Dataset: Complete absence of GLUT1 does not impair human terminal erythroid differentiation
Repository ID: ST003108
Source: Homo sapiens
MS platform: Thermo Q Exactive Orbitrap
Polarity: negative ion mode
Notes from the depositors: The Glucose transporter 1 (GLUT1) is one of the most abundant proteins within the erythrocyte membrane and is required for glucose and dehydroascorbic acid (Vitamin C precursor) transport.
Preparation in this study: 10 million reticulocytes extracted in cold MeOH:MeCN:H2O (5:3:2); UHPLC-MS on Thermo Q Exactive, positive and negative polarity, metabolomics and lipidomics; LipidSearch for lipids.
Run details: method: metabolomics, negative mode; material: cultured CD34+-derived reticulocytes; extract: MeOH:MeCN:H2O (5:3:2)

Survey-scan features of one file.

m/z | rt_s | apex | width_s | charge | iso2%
342.044 | 30 | 2.4e5 | 2 | 1 | 2
419.987 | 30 | 1.7e5 | 2 | 1 | -
320.062 | 31 | 1.3e6 | 6 | - | -
302.051 | 31 | 8.9e5 | 6 | 1 | 2
240.051 | 31 | 2.3e5 | 6 | 1 | 2
286.933 | 31 | 2.0e5 | 4 | 1 | -
608.003 | 31 | 9.0e4 | 2 | 1 | -
364.877 | 31 | 1.2e5 | 3 | 1 | -
586.021 | 31 | 8.6e4 | 3 | 1 | 5
530.910 | 32 | 2.9e5 | 3 | 1 | 5
579.026 | 32 | 2.8e5 | 4 | 1 | 6
422.087 | 32 | 1.6e5 | 4 | 1 | 4
338.988 | 32 | 9.0e5 | 5 | - | -
611.144 | 32 | 4.7e5 | 4 | 1 | 12
418.029 | 32 | 2.7e5 | 3 | 1 | -
450.944 | 32 | 9.2e4 | 3 | 1 | -
166.974 | 32 | 1.1e6 | 5 | 1 | 1
362.919 | 32 | 2.2e5 | 3 | 1 | 3
305.068 | 32 | 1.8e5 | 4 | 2 | -
302.533 | 33 | 6.6e4 | 4 | 2 | -
282.953 | 33 | 2.3e5 | 3 | - | -
194.926 | 33 | 1.1e5 | 3 | - | -
264.952 | 34 | 5.6e6 | 5 | 1 | 2
134.893 | 34 | 7.7e5 | 4 | - | -
565.047 | 34 | 4.0e5 | 4 | 1 | 5
136.890 | 34 | 2.6e5 | 4 | - | -
607.077 | 34 | 2.0e5 | 4 | 1 | -
356.989 | 34 | 1.4e5 | 3 | 1 | -
354.061 | 34 | 1.2e5 | 4 | - | -
135.893 | 34 | 8.8e4 | 2 | - | -
261.072 | 34 | 7.7e4 | 4 | 1 | -
402.994 | 34 | 7.5e4 | 5 | 1 | -
339.992 | 34 | 7.1e4 | 5 | - | -
275.017 | 34 | 2.2e5 | 5 | 1 | -
321.065 | 34 | 1.7e5 | 6 | - | -
184.985 | 34 | 1.2e6 | 4 | 1 | -
304.078 | 34 | 1.6e5 | 5 | - | -
362.929 | 34 | 1.5e5 | 3 | - | -
289.067 | 34 | 1.0e5 | 5 | - | -
191.019 | 35 | 1.6e7 | 3 | 1 | 1
133.013 | 35 | 1.9e6 | 3 | 1 | 1
505.988 | 35 | 1.7e6 | 5 | 1 | 3
259.022 | 35 | 1.5e6 | 3 | 1 | -
147.029 | 35 | 1.2e6 | 3 | 1 | -
606.074 | 35 | 9.0e5 | 4 | - | -
129.018 | 35 | 6.5e5 | 3 | - | -
173.008 | 35 | 3.8e5 | 4 | 1 | -
115.002 | 35 | 3.5e5 | 3 | 1 | -
85.028 | 35 | 2.1e5 | 3 | 1 | -
349.054 | 35 | 1.4e5 | 3 | 1 | -
149.044 | 35 | 1.2e5 | 1 | - | -
393.108 | 35 | 1.1e5 | 3 | - | -
174.040 | 35 | 7.5e4 | 3 | - | -
604.069 | 35 | 7.0e4 | 4 | 1 | -
98.954 | 35 | 7.0e4 | 3 | - | -
319.043 | 35 | 6.7e4 | 3 | - | -
271.057 | 35 | 6.7e4 | 5 | - | -
292.923 | 35 | 6.3e5 | 2 | - | -
356.999 | 35 | 2.7e5 | 2 | - | -
158.924 | 35 | 2.2e5 | 2 | - | -
289.033 | 35 | 1.5e5 | 3 | - | -
261.038 | 35 | 1.1e5 | 3 | 1 | -
241.011 | 35 | 9.7e4 | 3 | - | -
194.945 | 35 | 3.9e6 | 2 | - | -
176.935 | 35 | 3.0e6 | 2 | - | -
111.007 | 35 | 2.0e6 | 3 | 1 | -
171.005 | 35 | 1.2e6 | 2 | - | -
168.989 | 35 | 6.2e5 | 3 | 1 | -
426.022 | 35 | 4.5e5 | 5 | 1 | -
229.011 | 35 | 3.4e5 | 3 | - | -
251.070 | 35 | 1.4e5 | 2 | - | -
412.882 | 35 | 1.3e5 | 2 | - | -
300.049 | 35 | 7.0e4 | 3 | - | -
196.950 | 35 | 6.4e4 | 2 | - | -
174.946 | 35 | 6.3e4 | 2 | - | -
96.968 | 36 | 3.8e7 | 2 | 1 | 1
78.957 | 36 | 7.7e6 | 2 | - | -
132.945 | 36 | 3.6e6 | 2 | - | -
146.044 | 36 | 2.4e6 | 2 | 1 | -
132.029 | 36 | 2.3e6 | 2 | 1 | -
179.055 | 36 | 2.3e6 | 2 | - | -
134.942 | 36 | 1.2e6 | 2 | - | -
216.928 | 36 | 7.7e5 | 1 | - | -
87.007 | 36 | 3.5e5 | 1 | - | -
149.044 | 36 | 3.5e5 | 1 | - | -
135.028 | 36 | 3.1e5 | 2 | - | -
198.917 | 36 | 2.8e5 | 1 | - | -
261.028 | 36 | 2.6e5 | 2 | - | -
162.040 | 36 | 1.9e5 | 2 | - | -
117.018 | 36 | 1.6e5 | 2 | - | -
245.043 | 36 | 1.4e5 | 2 | - | -
527.970 | 36 | 1.2e5 | 1 | - | -
102.054 | 36 | 9.7e4 | 2 | - | -
176.055 | 36 | 8.2e4 | 2 | - | -
158.045 | 36 | 7.5e4 | 1 | - | -
304.061 | 36 | 6.5e4 | 3 | - | -
154.927 | 36 | 2.0e6 | 2 | - | -
212.886 | 36 | 8.8e5 | 1 | - | -
156.924 | 36 | 6.8e5 | 2 | - | -
162.841 | 36 | 3.4e5 | 1 | - | -
164.839 | 36 | 2.9e5 | 1 | - | -
290.088 | 36 | 2.8e5 | 2 | - | -
136.916 | 36 | 2.6e5 | 2 | - | -
166.834 | 36 | 1.3e5 | 1 | - | -
92.926 | 36 | 2.8e7 | 2 | - | -
94.923 | 36 | 1.9e7 | 2 | - | -
268.801 | 36 | 5.6e6 | 1 | - | -
270.798 | 36 | 3.7e6 | 1 | - | -
266.804 | 36 | 3.4e6 | 1 | - | -
150.885 | 36 | 3.1e6 | 2 | - | -
152.882 | 36 | 3.1e6 | 2 | - | -
272.795 | 36 | 1.2e6 | 1 | - | -
154.879 | 36 | 1.0e6 | 2 | - | -
326.759 | 36 | 8.7e5 | 1 | - | -
328.756 | 36 | 7.8e5 | 1 | - | -
128.034 | 36 | 4.2e5 | 4 | - | -
234.868 | 36 | 3.5e5 | 2 | - | -
292.827 | 36 | 3.0e5 | 1 | - | -
131.045 | 36 | 2.6e5 | 2 | - | -
236.865 | 36 | 2.4e5 | 2 | - | -
294.824 | 36 | 2.3e5 | 1 | - | -
352.783 | 36 | 2.0e5 | 1 | - | -
330.801 | 36 | 1.9e5 | 1 | - | -
130.888 | 36 | 1.9e5 | 1 | - | -
272.842 | 36 | 1.9e5 | 1 | - | -
128.891 | 36 | 1.9e5 | 1 | - | -
104.034 | 36 | 1.8e5 | 2 | - | -
328.804 | 36 | 1.5e5 | 1 | - | -
253.086 | 36 | 1.4e5 | 2 | - | -
350.786 | 36 | 1.4e5 | 1 | - | -
332.798 | 36 | 1.1e5 | 1 | - | -
366.760 | 36 | 1.0e5 | 1 | - | -
296.821 | 36 | 8.8e4 | 1 | - | -
204.004 | 36 | 8.2e4 | 1 | - | -
145.060 | 37 | 2.0e6 | 2 | 1 | -
284.775 | 37 | 2.0e6 | 1 | - | -
210.841 | 37 | 2.0e6 | 1 | - | -
208.844 | 37 | 1.6e6 | 2 | - | -
286.772 | 37 | 1.3e6 | 1 | - | -
108.900 | 37 | 1.2e6 | 1 | - | -
282.777 | 37 | 1.2e6 | 1 | - | -
212.839 | 37 | 9.6e5 | 2 | - | -
110.897 | 37 | 8.6e5 | 1 | - | -
226.816 | 37 | 4.9e5 | 1 | - | -
288.769 | 37 | 4.9e5 | 1 | - | -
224.819 | 37 | 4.1e5 | 1 | - | -
342.733 | 37 | 4.0e5 | 1 | - | -
300.749 | 37 | 3.8e5 | 1 | - | -
302.746 | 37 | 2.8e5 | 1 | - | -
228.813 | 37 | 2.6e5 | 1 | - | -
298.751 | 37 | 2.3e5 | 1 | - | -
168.856 | 37 | 2.0e5 | 1 | - | -
368.757 | 37 | 1.4e5 | 1 | - | -
308.801 | 37 | 1.3e5 | 2 | - | -
112.894 | 37 | 1.1e5 | 1 | - | -
287.052 | 37 | 1.1e5 | 1 | - | -
215.032 | 37 | 5.6e6 | 2 | 1 | 33
306.076 | 37 | 2.3e6 | 1 | 1 | 4
278.829 | 37 | 7.1e5 | 1 | - | -
276.832 | 37 | 5.3e5 | 1 | - | -
218.873 | 37 | 5.2e5 | 1 | - | -
328.058 | 37 | 5.2e5 | 2 | 1 | -
146.982 | 37 | 5.2e5 | 1 | - | -
203.020 | 37 | 5.0e5 | 2 | - | -
220.870 | 37 | 5.0e5 | 1 | - | -
280.826 | 37 | 3.8e5 | 1 | - | -
160.914 | 37 | 3.6e5 | 1 | - | -
288.858 | 37 | 3.4e5 | 1 | - | -
286.861 | 37 | 3.2e5 | 1 | - | -
127.050 | 37 | 3.2e5 | 2 | - | -
162.911 | 37 | 2.9e5 | 1 | - | -
294.803 | 37 | 2.7e5 | 1 | - | -
410.967 | 37 | 2.6e5 | 1 | - | -
412.964 | 37 | 2.2e5 | 1 | - | -
292.806 | 37 | 2.2e5 | 1 | - | -
302.874 | 37 | 2.2e5 | 1 | - | -
300.877 | 37 | 2.1e5 | 1 | - | -
386.017 | 37 | 1.9e5 | 1 | - | -
296.800 | 37 | 1.9e5 | 1 | - | -
232.889 | 37 | 1.8e5 | 1 | - | -
148.979 | 37 | 1.8e5 | 1 | - | -
470.923 | 37 | 1.7e5 | 1 | - | -
234.886 | 37 | 1.6e5 | 1 | - | -
205.017 | 37 | 1.6e5 | 1 | - | -
486.897 | 37 | 1.5e5 | 1 | - | -
468.925 | 37 | 1.5e5 | 1 | - | -
222.868 | 37 | 1.4e5 | 1 | - | -
302.835 | 37 | 1.3e5 | 1 | - | -
234.847 | 37 | 1.2e5 | 1 | - | -
304.832 | 37 | 1.1e5 | 1 | - | -
161.993 | 37 | 1.1e5 | 2 | - | -
290.855 | 37 | 1.1e5 | 1 | - | -
236.845 | 37 | 1.1e5 | 1 | - | -
244.897 | 37 | 1.1e5 | 1 | - | -
316.889 | 37 | 1.0e5 | 1 | - | -
176.927 | 37 | 9.3e4 | 1 | - | -
472.919 | 37 | 8.2e4 | 1 | - | -
344.032 | 37 | 7.2e4 | 2 | - | -
377.085 | 37 | 7.0e4 | 2 | - | -
544.855 | 37 | 6.6e4 | 1 | - | -
602.814 | 37 | 6.4e4 | 1 | - | -
237.091 | 37 | 4.2e7 | 2 | 1 | 4
295.050 | 37 | 7.0e6 | 1 | 1 | 36
89.023 | 37 | 4.0e6 | 2 | 1 | -
102.955 | 37 | 3.6e6 | 2 | - | -
179.055 | 37 | 3.0e6 | 2 | 1 | -
116.971 | 37 | 2.0e6 | 2 | 1 | 35
181.071 | 37 | 1.9e6 | 1 | - | -
104.952 | 37 | 1.3e6 | 2 | - | -
311.024 | 37 | 8.1e5 | 2 | 1 | 38
225.061 | 37 | 7.0e5 | 2 | - | -
88.039 | 37 | 6.3e5 | 2 | - | -
71.012 | 37 | 5.8e5 | 2 | - | -
119.033 | 37 | 5.1e5 | 2 | - | -
161.044 | 37 | 5.0e5 | 2 | - | -
156.027 | 37 | 4.9e5 | 2 | - | -
353.008 | 37 | 4.9e5 | 1 | - | -
113.023 | 37 | 4.7e5 | 1 | - | -
101.023 | 37 | 4.3e5 | 1 | - | -
157.011 | 37 | 4.1e5 | 1 | - | -
228.902 | 37 | 3.4e5 | 2 | - | -
118.049 | 37 | 3.3e5 | 2 | - | -
417.155 | 37 | 3.2e5 | 1 | - | -
74.023 | 37 | 3.1e5 | 2 | - | -
242.918 | 37 | 3.0e5 | 1 | - | -
355.005 | 37 | 3.0e5 | 2 | - | -
252.947 | 37 | 2.9e5 | 4 | - | -
213.048 | 37 | 2.9e5 | 2 | - | -
170.943 | 37 | 2.8e5 | 5 | - | -
348.121 | 37 | 2.8e5 | 1 | - | -
217.048 | 37 | 2.8e5 | 2 | - | -
164.956 | 37 | 2.7e5 | 2 | - | -
143.034 | 37 | 2.7e5 | 1 | - | -
238.089 | 37 | 2.6e5 | 2 | - | -
230.899 | 37 | 2.5e5 | 2 | - | -
420.996 | 37 | 2.5e5 | 1 | - | -
184.959 | 37 | 2.5e5 | 3 | - | -
145.998 | 37 | 2.1e5 | 1 | - | -
310.906 | 37 | 2.1e5 | 2 | - | -
186.037 | 37 | 1.9e5 | 1 | - | -
244.915 | 37 | 1.9e5 | 1 | - | -
296.890 | 37 | 1.9e5 | 2 | - | -
368.982 | 37 | 1.8e5 | 1 | - | -
348.966 | 37 | 1.8e5 | 3 | - | -
324.921 | 37 | 1.7e5 | 1 | - | -
422.993 | 37 | 1.7e5 | 1 | - | -
198.975 | 37 | 1.7e5 | 2 | - | -
176.008 | 37 | 1.7e5 | 1 | - | -
428.938 | 37 | 1.6e5 | 1 | - | -
370.979 | 37 | 1.5e5 | 1 | - | -
280.978 | 37 | 1.4e5 | 2 | - | -
118.929 | 37 | 1.4e5 | 2 | - | -
170.042 | 37 | 1.4e5 | 2 | - | -
312.903 | 37 | 1.4e5 | 1 | - | -
426.941 | 37 | 1.4e5 | 1 | - | -
131.982 | 37 | 1.4e5 | 1 | - | -
436.970 | 37 | 1.4e5 | 1 | - | -
256.934 | 37 | 1.4e5 | 1 | - | -
174.930 | 37 | 1.3e5 | 1 | - | -
131.033 | 37 | 1.3e5 | 2 | - | -
200.053 | 37 | 1.3e5 | 1 | - | -
147.995 | 37 | 1.2e5 | 1 | - | -
239.077 | 37 | 1.2e5 | 2 | - | -
258.931 | 37 | 1.1e5 | 1 | - | -
239.059 | 37 | 1.1e5 | 3 | - | -
171.026 | 37 | 1.1e5 | 1 | - | -
338.937 | 37 | 1.1e5 | 1 | - | -
186.956 | 37 | 1.1e5 | 2 | - | -
334.105 | 37 | 1.0e5 | 1 | - | -
298.887 | 37 | 1.0e5 | 2 | - | -
197.060 | 37 | 9.9e4 | 4 | - | -
275.054 | 37 | 9.9e4 | 2 | - | -
299.043 | 37 | 9.9e4 | 1 | - | -
219.045 | 37 | 9.7e4 | 1 | - | -
268.103 | 37 | 9.5e4 | 1 | - | -
318.848 | 37 | 9.1e4 | 1 | - | -
488.983 | 37 | 8.8e4 | 2 | - | -
172.940 | 37 | 8.8e4 | 4 | - | -
254.926 | 37 | 8.8e4 | 2 | - | -
316.851 | 37 | 8.6e4 | 1 | - | -
494.928 | 37 | 7.7e4 | 1 | - | -
340.895 | 37 | 7.6e4 | 1 | - | -
378.131 | 37 | 7.5e4 | 1 | - | -
258.892 | 37 | 7.5e4 | 1 | - | -
438.966 | 37 | 7.3e4 | 1 | - | -
405.142 | 37 | 6.9e4 | 1 | - | -
223.027 | 37 | 6.8e4 | 3 | - | -
496.925 | 37 | 6.4e4 | 1 | - | -
392.909 | 37 | 6.3e4 | 1 | - | -
478.955 | 37 | 6.3e4 | 1 | - | -
305.079 | 38 | 5.4e6 | 2 | - | -
141.015 | 38 | 1.9e6 | 3 | - | -
319.094 | 38 | 1.7e6 | 2 | 1 | 5
497.172 | 38 | 8.5e5 | 1 | 1 | 7
321.052 | 38 | 4.4e5 | 2 | 1 | -
363.037 | 38 | 3.6e5 | 1 | - | -
373.066 | 38 | 3.4e5 | 2 | - | -
387.082 | 38 | 2.5e5 | 2 | - | -
431.024 | 38 | 2.3e5 | 1 | - | -
513.145 | 38 | 1.7e5 | 1 | - | -
154.061 | 38 | 1.7e5 | 3 | - | -
335.068 | 38 | 1.6e5 | 2 | - | -
334.950 | 38 | 1.5e5 | 4 | - | -
401.097 | 38 | 1.3e5 | 1 | - | -
555.130 | 38 | 1.3e5 | 1 | - | -
377.053 | 38 | 1.2e5 | 2 | - | -
157.122 | 38 | 1.1e5 | 3 | - | -
365.034 | 38 | 1.1e5 | 2 | - | -
254.944 | 38 | 1.0e5 | 4 | - | -
469.084 | 38 | 1.0e5 | 1 | - | -
142.011 | 38 | 8.9e4 | 3 | - | -
433.021 | 38 | 8.3e4 | 1 | - | -
128.003 | 38 | 8.2e4 | 7 | - | -
379.011 | 38 | 7.3e4 | 1 | - | -
227.064 | 38 | 7.2e4 | 2 | - | -
499.012 | 38 | 7.1e4 | 1 | - | -
389.040 | 38 | 6.9e4 | 2 | - | -
457.027 | 38 | 6.5e4 | 2 | - | -
346.055 | 38 | 4.4e5 | 1 | - | -
441.053 | 38 | 1.2e5 | 2 | - | -
455.069 | 38 | 1.1e5 | 2 | - | -
165.040 | 38 | 1.1e5 | 4 | - | -
83.023 | 38 | 7.0e4 | 4 | - | -
256.059 | 38 | 1.4e5 | 2 | - | -
114.054 | 38 | 1.2e5 | 2 | - | -
540.053 | 38 | 7.2e4 | 1 | - | -
223.019 | 39 | 1.3e5 | 5 | 1 | -
127.000 | 39 | 2.7e6 | 7 | - | -
209.003 | 39 | 3.0e5 | 7 | 1 | -
291.007 | 39 | 2.4e5 | 6 | - | -
156.990 | 39 | 1.1e5 | 7 | - | -
373.010 | 39 | 1.0e5 | 6 | - | -
142.974 | 39 | 8.9e4 | 9 | - | -
142.019 | 39 | 8.5e4 | 5 | - | -
218.103 | 39 | 1.0e5 | 1 | - | -
180.065 | 39 | 9.1e4 | 2 | - | -
138.055 | 39 | 8.2e4 | 1 | - | -
198.087 | 39 | 6.6e4 | 2 | - | -
238.931 | 40 | 2.7e5 | 8 | - | -
306.919 | 40 | 1.5e5 | 7 | 1 | 33
320.934 | 40 | 1.4e5 | 6 | - | -
240.928 | 40 | 8.4e4 | 8 | - | -
322.893 | 40 | 6.4e4 | 8 | - | -
112.984 | 41 | 3.0e6 | 11 | 1 | 1
194.988 | 41 | 3.7e5 | 7 | 1 | -
276.991 | 41 | 3.3e5 | 7 | 1 | -
262.976 | 41 | 4.7e5 | 6 | 1 | 2
330.963 | 42 | 2.6e5 | 6 | 1 | 2
344.979 | 42 | 2.0e5 | 6 | 1 | -
358.995 | 42 | 1.4e5 | 6 | - | -
398.951 | 42 | 1.0e5 | 5 | 1 | -
384.935 | 42 | 8.4e4 | 5 | 1 | -
414.925 | 42 | 6.9e4 | 5 | 1 | -
292.966 | 42 | 6.3e4 | 7 | - | -
316.947 | 42 | 2.8e5 | 6 | 1 | 2
346.937 | 42 | 1.1e5 | 6 | 1 | 7
278.950 | 42 | 1.1e5 | 6 | - | -
360.953 | 42 | 7.6e4 | 6 | 1 | -
248.960 | 44 | 7.1e5 | 6 | 1 | 2
180.972 | 44 | 5.9e5 | 7 | 1 | -
264.934 | 44 | 2.1e5 | 6 | 1 | 7
332.922 | 44 | 1.5e5 | 6 | 1 | 6
196.946 | 44 | 7.6e4 | 7 | - | -
128.958 | 44 | 1.8e5 | 13 | - | -
220.965 | 46 | 7.0e4 | 9 | - | -
218.949 | 48 | 7.6e4 | 14 | - | -
84.989 | 52 | 8.2e4 | 21 | - | -
121.028 | 61 | 1.4e5 | 8 | 1 | -
137.023 | 85 | 6.7e4 | 6 | 1 | -
134.893 | 95 | 1.2e5 | 25 | - | -
359.125 | 101 | 9.2e4 | 2 | 1 | -
245.093 | 101 | 6.0e6 | 1 | 1 | 1
313.080 | 101 | 3.1e5 | 2 | 1 | -
203.082 | 101 | 3.0e5 | 2 | 1 | -
267.075 | 101 | 1.2e5 | 1 | - | -
187.097 | 101 | 8.2e4 | 2 | - | -
303.052 | 101 | 7.0e4 | 1 | - | -
526.165 | 101 | 6.8e4 | 1 | - | -
330.071 | 101 | 6.5e4 | 1 | - | -
353.049 | 103 | 1.5e6 | 2 | 1 | 4
371.059 | 103 | 3.0e5 | 2 | 1 | -
168.988 | 103 | 1.8e5 | 2 | - | -
307.112 | 103 | 1.2e5 | 2 | 1 | -
375.031 | 103 | 1.2e5 | 2 | 1 | -
167.107 | 103 | 9.2e4 | 2 | - | -
182.008 | 103 | 7.5e4 | 2 | - | -
158.977 | 103 | 7.3e4 | 14 | 1 | -
313.119 | 103 | 7.3e4 | 6 | 1 | -
221.081 | 103 | 4.5e5 | 3 | 1 | -
171.102 | 103 | 1.9e5 | 4 | 1 | -
192.048 | 103 | 1.0e5 | 3 | 1 | -
245.139 | 104 | 8.5e4 | 2 | - | -
185.117 | 104 | 6.9e4 | 5 | 1 | -
277.144 | 105 | 8.3e4 | 2 | - | -
299.044 | 108 | 3.0e5 | 5 | - | -
121.028 | 109 | 4.0e5 | 2 | 1 | -
307.065 | 109 | 7.7e4 | 6 | 1 | -
240.077 | 109 | 1.8e5 | 6 | 1 | 6
239.077 | 110 | 2.7e6 | 6 | 1 | 7
285.083 | 110 | 9.3e5 | 6 | 1 | 7
